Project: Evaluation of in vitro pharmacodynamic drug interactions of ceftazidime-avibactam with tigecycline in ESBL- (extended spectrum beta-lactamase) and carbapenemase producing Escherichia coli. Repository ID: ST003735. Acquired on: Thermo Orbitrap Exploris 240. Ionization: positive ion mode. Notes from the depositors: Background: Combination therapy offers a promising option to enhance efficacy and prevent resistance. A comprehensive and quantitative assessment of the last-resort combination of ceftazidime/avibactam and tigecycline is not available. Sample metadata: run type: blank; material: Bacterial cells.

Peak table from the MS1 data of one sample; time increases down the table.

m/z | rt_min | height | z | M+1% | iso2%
202.1072 | 13.07 | 1.8e4 | - | - | -
245.1493 | 13.07 | 1.7e4 | - | - | -
194.0922 | 13.07 | 1.5e4 | - | - | -
84.9595 | 13.07 | 1.4e4 | - | - | -
188.1279 | 13.07 | 1.4e4 | - | - | -
153.0656 | 13.08 | 2.2e4 | - | - | -
126.0660 | 13.08 | 2.1e4 | - | - | -
76.0940 | 13.08 | 1.4e4 | - | - | -
139.0497 | 13.08 | 1.3e4 | - | - | -
134.0810 | 13.10 | 2.1e5 | - | - | -
457.2766 | 13.10 | 4.4e4 | 1 | 28 | -
101.0708 | 13.10 | 2.6e4 | - | - | -
138.0660 | 13.10 | 1.7e4 | - | - | -
131.0813 | 13.10 | 1.6e4 | - | - | -
186.0911 | 13.10 | 1.4e4 | - | - | -
208.1330 | 13.10 | 1.3e4 | - | - | -
154.0609 | 13.11 | 2.0e4 | - | - | -
183.0843 | 13.11 | 1.3e4 | - | - | -
225.1265 | 13.13 | 3.4e5 | - | - | -
489.7895 | 13.13 | 2.2e4 | - | - | -
367.0670 | 13.13 | 1.9e4 | - | - | -
271.1286 | 13.13 | 1.3e4 | - | - | -
279.0930 | 13.14 | 5.8e4 | - | - | -
91.0524 | 13.14 | 1.6e4 | - | - | -
518.7979 | 13.16 | 2.0e4 | - | - | -
174.1275 | 13.16 | 1.3e4 | - | - | -
354.8664 | 13.17 | 2.9e4 | - | - | -
117.0675 | 13.17 | 2.1e4 | - | - | -
502.8239 | 13.17 | 1.7e4 | - | - | -
600.4670 | 13.17 | 1.4e4 | 3 | 94 | -
96.0555 | 13.17 | 1.4e4 | - | - | -
218.2225 | 13.19 | 3.1e4 | - | - | -
82.0650 | 13.19 | 1.6e4 | - | - | -
164.0915 | 13.19 | 1.6e4 | - | - | -
270.1922 | 13.19 | 1.4e4 | - | - | -
212.1108 | 13.19 | 1.3e4 | - | - | -
60.0443 | 13.21 | 1.9e5 | - | - | -
189.1232 | 13.21 | 1.5e5 | - | - | -
97.0759 | 13.21 | 6.8e4 | - | - | -
187.1261 | 13.21 | 2.0e4 | - | - | -
158.0922 | 13.21 | 1.9e4 | - | - | -
84.0555 | 13.21 | 1.6e4 | - | - | -
174.1122 | 13.21 | 1.6e4 | - | - | -
216.1227 | 13.21 | 1.3e4 | - | - | -
116.0534 | 13.22 | 1.4e4 | - | - | -
175.0864 | 13.24 | 1.4e4 | - | - | -
116.1068 | 13.24 | 1.4e4 | - | - | -
228.4186 | 13.25 | 2.2e4 | - | - | -
255.1337 | 13.25 | 1.4e4 | - | - | -
163.0864 | 13.25 | 1.4e4 | - | - | -
315.8889 | 13.25 | 1.4e4 | - | - | -
227.0813 | 13.25 | 1.2e4 | - | - | -
342.2020 | 13.27 | 1.8e4 | - | - | -
139.0494 | 13.27 | 1.3e4 | - | - | -
84.0806 | 13.28 | 2.1e5 | 1 | 8 | -
376.8486 | 13.28 | 1.7e4 | - | - | -
225.1596 | 13.28 | 1.4e4 | - | - | -
504.8326 | 13.30 | 2.2e4 | - | - | -
131.0894 | 13.31 | 2.1e4 | - | - | -
208.1078 | 13.31 | 1.9e4 | - | - | -
98.0963 | 13.31 | 1.6e4 | - | - | -
123.1028 | 13.31 | 1.3e4 | - | - | -
197.1646 | 13.33 | 3.2e4 | - | - | -
181.0969 | 13.35 | 5.9e4 | - | - | -
148.0773 | 13.36 | 2.2e4 | - | - | -
170.0922 | 13.36 | 1.4e4 | - | - | -
394.8212 | 13.38 | 1.4e4 | - | - | -
363.3100 | 13.38 | 1.4e4 | - | - | -
132.1044 | 13.39 | 3.0e4 | - | - | -
277.1543 | 13.39 | 1.7e4 | - | - | -
215.1251 | 13.39 | 1.4e4 | - | - | -
226.1299 | 13.41 | 3.6e4 | - | - | -
527.8487 | 13.41 | 2.4e4 | - | - | -
244.1371 | 13.41 | 2.1e4 | - | - | -
353.2518 | 13.41 | 2.1e4 | - | - | -
279.1700 | 13.41 | 1.6e4 | - | - | -
193.0969 | 13.41 | 1.6e4 | - | - | -
520.3319 | 13.41 | 1.4e4 | - | - | -
393.3386 | 13.41 | 1.4e4 | - | - | -
102.0548 | 13.42 | 1.3e5 | - | - | -
125.1071 | 13.42 | 2.9e4 | - | - | -
188.2119 | 13.42 | 2.5e4 | - | - | -
185.9831 | 13.42 | 1.7e4 | - | - | -
614.4829 | 13.42 | 1.6e4 | - | - | -
664.4565 | 13.42 | 1.3e4 | - | - | -
83.0602 | 13.44 | 1.4e5 | - | - | -
228.4185 | 13.44 | 2.0e4 | - | - | -
222.1122 | 13.44 | 2.0e4 | - | - | -
195.0915 | 13.44 | 1.3e4 | - | - | -
164.0817 | 13.44 | 1.3e4 | - | - | -
118.1225 | 13.44 | 1.3e4 | - | - | -
177.9574 | 13.45 | 2.0e4 | - | - | -
256.8897 | 13.45 | 1.6e4 | - | - | -
244.1734 | 13.45 | 1.4e4 | - | - | -
236.1392 | 13.47 | 1.5e4 | - | - | -
188.1279 | 13.47 | 1.3e4 | - | - | -
112.0504 | 13.50 | 1.6e4 | - | - | -
147.0763 | 13.50 | 1.6e4 | - | - | -
146.9801 | 13.50 | 1.5e4 | - | - | -
61.0395 | 13.50 | 1.4e4 | - | - | -
